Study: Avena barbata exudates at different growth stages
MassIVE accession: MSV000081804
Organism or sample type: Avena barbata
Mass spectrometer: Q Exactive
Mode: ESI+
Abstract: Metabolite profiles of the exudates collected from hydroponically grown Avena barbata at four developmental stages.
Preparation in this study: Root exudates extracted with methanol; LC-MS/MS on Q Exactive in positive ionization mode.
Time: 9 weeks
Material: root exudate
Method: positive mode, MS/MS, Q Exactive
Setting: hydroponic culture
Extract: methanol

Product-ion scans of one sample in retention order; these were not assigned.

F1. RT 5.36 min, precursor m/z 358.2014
pk 86.0974 5; pk 135.0813 4; pk 161.0972 11; pk 173.0963 2; pk 183.1137 2; pk 191.1073 100; pk 192.1106 7; pk 199.1808 2; pk 200.1398 11; pk 228.1350 8; pk 330.9207 6; pk 358.2032 40

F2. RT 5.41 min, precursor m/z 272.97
pk 72.0817 17; pk 180.0662 9; pk 182.0625 4; pk 194.9203 4; pk 210.0753 5; pk 225.0876 100; pk 231.1706 17; pk 231.7907 4; pk 272.9706 95

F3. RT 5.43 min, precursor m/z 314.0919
pk 91.0551 19; pk 92.0585 2; pk 97.0293 55; pk 98.0326 1; pk 116.0712 2; pk 136.0623 100; pk 137.0664 3; pk 143.0166 5; pk 149.0239 9; pk 150.0274 1; pk 161.0272 5; pk 164.0573 4; pk 178.0732 3; pk 179.0379 9; pk 184.0643 4; pk 215.1397 3; pk 248.0786 2; pk 250.0942 1; pk 272.9712 2; pk 278.0712 2; pk 296.0822 15; pk 314.0927 76

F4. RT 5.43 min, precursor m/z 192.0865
pk 59.0502 12; pk 68.0506 2; pk 69.0346 2; pk 72.0453 2; pk 85.0293 30; pk 86.0609 69; pk 96.0454 4; pk 97.0291 15; pk 100.0766 11; pk 107.9680 2; pk 114.0558 5; pk 117.0554 2; pk 127.0394 27; pk 128.0711 29; pk 132.0661 24; pk 145.0501 23; pk 146.0816 100; pk 147.0852 6; pk 156.0657 8; pk 163.0605 2; pk 174.0767 22; pk 192.0875 34

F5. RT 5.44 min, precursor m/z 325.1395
pk 60.0454 3; pk 70.0298 3; pk 74.0976 5; pk 85.0293 4; pk 112.0400 4; pk 126.0557 1; pk 129.0667 6; pk 137.0602 9; pk 142.0504 9; pk 145.0500 4; pk 159.0769 4; pk 177.0553 5; pk 203.0703 8; pk 248.0918 8; pk 266.1028 16; pk 271.1083 3; pk 272.0932 3; pk 290.1024 3; pk 307.1288 3; pk 308.1138 100; pk 309.1168 9; pk 325.1404 43

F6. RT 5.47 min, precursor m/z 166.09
pk 57.0346 1; pk 120.0814 3; pk 121.0899 1; pk 128.0459 2; pk 149.0243 1; pk 149.0462 3; pk 166.0870 100

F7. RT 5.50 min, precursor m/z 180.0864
pk 60.0455 24; pk 82.0660 1; pk 84.0453 6; pk 85.0292 3; pk 88.0402 11; pk 94.0294 1; pk 102.0557 39; pk 103.0397 5; pk 120.0661 100; pk 121.0698 3; pk 126.0554 4; pk 134.0971 2; pk 148.0607 6; pk 162.0766 17; pk 180.0872 71

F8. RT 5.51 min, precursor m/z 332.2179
pk 72.0818 26; pk 86.0973 100; pk 98.9850 7; pk 120.0662 3; pk 132.1023 4; pk 173.1291 67; pk 176.9896 4; pk 185.1654 49; pk 187.1443 6; pk 199.1812 25; pk 201.1241 56; pk 213.1247 4; pk 213.1604 51; pk 215.1395 7; pk 219.1345 26; pk 227.1412 8; pk 227.1761 20; pk 233.1501 5; pk 244.1331 5; pk 314.1712 7; pk 314.2078 12; pk 332.2182 12

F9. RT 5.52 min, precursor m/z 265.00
pk 72.0818 8; pk 166.0871 2; pk 196.9660 2; pk 214.9773 1; pk 223.9774 45; pk 237.9928 3; pk 241.9881 100; pk 256.0038 33

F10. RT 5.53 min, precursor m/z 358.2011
pk 86.0975 3; pk 135.0814 4; pk 161.0967 14; pk 191.1072 100; pk 192.1106 5; pk 200.1402 6; pk 228.1358 4; pk 240.2349 1; pk 330.9210 4; pk 358.2041 42

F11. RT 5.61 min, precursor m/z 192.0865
pk 59.0503 5; pk 69.0344 4; pk 84.0451 2; pk 85.0293 17; pk 86.0609 73; pk 88.0402 2; pk 96.0452 3; pk 97.0292 9; pk 100.0765 8; pk 102.0559 3; pk 107.9675 14; pk 114.0556 5; pk 127.0395 16; pk 128.0711 29; pk 132.0661 21; pk 144.1241 3; pk 145.0499 14; pk 146.0816 100; pk 147.0855 4; pk 156.0658 10; pk 174.0769 17; pk 192.0873 29

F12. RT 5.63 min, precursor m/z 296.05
pk 73.0293 4; pk 85.0293 5; pk 88.0767 2; pk 115.0394 3; pk 132.1022 4; pk 133.0504 13; pk 136.0762 100; pk 137.0803 14; pk 145.0504 4; pk 180.0876 4; pk 184.0196 26; pk 194.0275 7; pk 206.9826 2; pk 212.8832 2; pk 223.9778 8; pk 240.0321 3; pk 240.0826 4; pk 241.9887 3; pk 249.1595 2; pk 250.1446 3; pk 250.9888 60; pk 269.0354 37

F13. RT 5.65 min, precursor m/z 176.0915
pk 59.0503 1; pk 70.0662 1; pk 72.0815 1; pk 84.0452 8; pk 86.0418 2; pk 87.0450 60; pk 88.0225 1; pk 88.0402 2; pk 88.0484 1; pk 90.0558 21; pk 98.0609 100; pk 98.9853 1; pk 99.0643 4; pk 116.0711 9; pk 126.0555 48; pk 127.0586 1; pk 130.0506 1; pk 145.0294 4; pk 149.0239 34; pk 158.0816 17; pk 159.0660 1; pk 176.0925 37

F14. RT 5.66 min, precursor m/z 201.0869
pk 70.0298 3; pk 74.0974 3; pk 96.0453 4; pk 102.0923 12; pk 111.0447 1; pk 114.0557 7; pk 122.0607 13; pk 130.0505 2; pk 132.0661 2; pk 136.0399 12; pk 137.0717 7; pk 142.0502 2; pk 148.0398 12; pk 153.0663 1; pk 156.0663 5; pk 165.0665 57; pk 165.0896 2; pk 166.0505 5; pk 166.0702 1; pk 183.0773 4; pk 184.0612 21; pk 201.0877 100

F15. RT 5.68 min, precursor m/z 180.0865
pk 60.0455 25; pk 84.0454 6; pk 85.0292 3; pk 88.0402 12; pk 102.0557 40; pk 103.0397 5; pk 120.0661 100; pk 121.0700 4; pk 126.0555 4; pk 134.0971 6; pk 148.0610 8; pk 162.0766 17; pk 180.0872 71

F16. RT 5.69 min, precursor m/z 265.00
pk 72.0818 3; pk 102.0556 3; pk 144.0657 1; pk 196.9665 2; pk 214.9781 1; pk 223.9774 67; pk 237.9925 2; pk 241.9881 100; pk 251.9829 2; pk 256.0038 37

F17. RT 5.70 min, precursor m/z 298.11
pk 130.9392 3; pk 147.0658 1; pk 152.0572 100; pk 153.0619 2; pk 166.0730 11; pk 187.0017 10; pk 194.0282 2; pk 243.0648 2; pk 280.0614 1; pk 280.1177 1

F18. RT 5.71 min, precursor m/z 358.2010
pk 72.0819 1; pk 86.0971 4; pk 121.0653 3; pk 135.0811 5; pk 161.0967 14; pk 173.0971 3; pk 175.0609 1; pk 191.1073 100; pk 192.1111 6; pk 200.1399 5; pk 211.1064 1; pk 228.1350 3; pk 240.2326 2; pk 358.2053 40

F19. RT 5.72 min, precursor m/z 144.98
pk 58.0663 2; pk 62.9301 11; pk 69.0345 1; pk 84.0819 2; pk 85.0294 5; pk 86.0360 2; pk 86.0611 4; pk 87.0450 3; pk 97.0292 1; pk 98.0609 2; pk 99.0448 1; pk 103.9562 7; pk 121.9668 100; pk 122.9704 1; pk 144.9827 5

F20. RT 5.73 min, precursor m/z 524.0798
pk 151.0629 2; pk 154.0503 4; pk 178.0504 5; pk 180.0661 100; pk 181.0706 5; pk 206.0455 3; pk 207.0533 6; pk 210.0220 4; pk 212.0383 5; pk 212.0566 2; pk 213.9999 10; pk 224.0556 4; pk 241.9947 39; pk 242.9985 2; pk 256.0103 8; pk 268.0106 4; pk 279.0624 4; pk 281.0776 15; pk 282.0853 6; pk 283.0915 3; pk 313.0490 4; pk 524.0811 59

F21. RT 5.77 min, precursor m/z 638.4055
pk 134.0606 65; pk 135.0639 3; pk 152.0712 85; pk 153.0748 3; pk 175.1488 1; pk 187.1490 1; pk 203.1439 1; pk 205.1596 3; pk 223.1707 2; pk 231.1387 2; pk 423.3249 2; pk 433.3113 1; pk 441.3396 1; pk 451.3228 3; pk 456.7712 1; pk 469.3342 4; pk 580.2316 1; pk 620.3953 1; pk 638.4072 100

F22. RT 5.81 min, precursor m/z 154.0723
pk 58.0663 3; pk 59.0741 4; pk 67.0553 1; pk 95.0613 18; pk 95.0862 1; pk 109.0516 2; pk 110.0357 1; pk 111.0675 1; pk 126.0781 64; pk 127.0512 2; pk 127.0819 1; pk 136.0624 21; pk 137.0462 2; pk 149.9720 1; pk 154.0729 100

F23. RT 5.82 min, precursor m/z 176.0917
pk 70.0663 1; pk 72.0819 1; pk 87.0450 62; pk 88.0485 2; pk 90.0559 19; pk 98.0609 100; pk 99.0642 3; pk 114.0559 1; pk 116.0714 8; pk 126.0556 47; pk 127.0594 2; pk 130.0507 2; pk 130.1232 3; pk 145.0293 3; pk 149.0239 10; pk 158.0817 15; pk 159.0853 1; pk 176.0927 33

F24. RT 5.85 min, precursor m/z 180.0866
pk 60.0455 24; pk 73.0294 1; pk 84.0454 5; pk 85.0293 3; pk 88.0403 12; pk 94.0296 1; pk 102.0558 38; pk 103.0398 5; pk 115.0396 1; pk 120.0662 100; pk 121.0699 3; pk 126.0556 5; pk 144.0664 1; pk 148.0400 2; pk 148.0608 7; pk 162.0767 19; pk 180.0874 75

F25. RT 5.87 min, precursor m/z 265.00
pk 72.0818 2; pk 102.0554 1; pk 185.1739 2; pk 196.9669 2; pk 214.9777 1; pk 223.9776 68; pk 237.9935 2; pk 241.9883 100; pk 251.9825 2; pk 256.0039 35

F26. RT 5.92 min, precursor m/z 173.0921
pk 57.0345 2; pk 70.0662 2; pk 72.0454 2; pk 84.0454 21; pk 85.0294 4; pk 89.0718 2; pk 96.0452 4; pk 100.0765 2; pk 101.0720 3; pk 109.0767 2; pk 110.0607 2; pk 114.0558 4; pk 115.0399 2; pk 126.0558 2; pk 128.0714 3; pk 137.0715 17; pk 138.0553 3; pk 144.0659 2; pk 155.0818 4; pk 156.0661 46; pk 157.0695 3; pk 173.0929 100

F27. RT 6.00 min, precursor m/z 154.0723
pk 58.0663 3; pk 59.0741 5; pk 85.0770 2; pk 95.0612 17; pk 109.0516 2; pk 109.0654 1; pk 110.0356 8; pk 126.0780 65; pk 127.0816 2; pk 128.0462 2; pk 136.0622 21; pk 137.0462 2; pk 154.0729 100

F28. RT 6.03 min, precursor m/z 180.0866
pk 60.0455 24; pk 82.0661 1; pk 84.0454 5; pk 85.0293 4; pk 88.0402 11; pk 94.0296 1; pk 97.0292 2; pk 102.0557 39; pk 103.0398 6; pk 103.0592 1; pk 120.0662 100; pk 121.0705 3; pk 126.0554 4; pk 144.0664 2; pk 148.0401 5; pk 148.0609 6; pk 162.0767 18; pk 163.0634 2; pk 180.0873 71

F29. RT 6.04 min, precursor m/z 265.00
pk 72.0818 2; pk 116.0713 3; pk 117.0750 2; pk 120.0816 2; pk 121.0847 2; pk 134.0601 1; pk 184.1708 3; pk 185.1738 8; pk 196.9662 2; pk 214.9763 1; pk 223.9776 42; pk 237.9922 2; pk 241.9884 100; pk 256.0040 32

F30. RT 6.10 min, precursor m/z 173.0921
pk 57.0346 3; pk 61.0295 3; pk 69.0346 2; pk 84.0453 44; pk 85.0294 8; pk 91.0399 4; pk 96.0452 5; pk 98.0608 2; pk 101.0717 2; pk 110.0608 3; pk 111.0562 2; pk 114.0558 3; pk 115.0398 6; pk 126.0557 3; pk 128.0711 2; pk 137.0714 16; pk 138.0555 4; pk 144.0660 2; pk 155.0821 5; pk 156.0661 52; pk 157.0701 3; pk 173.0928 100
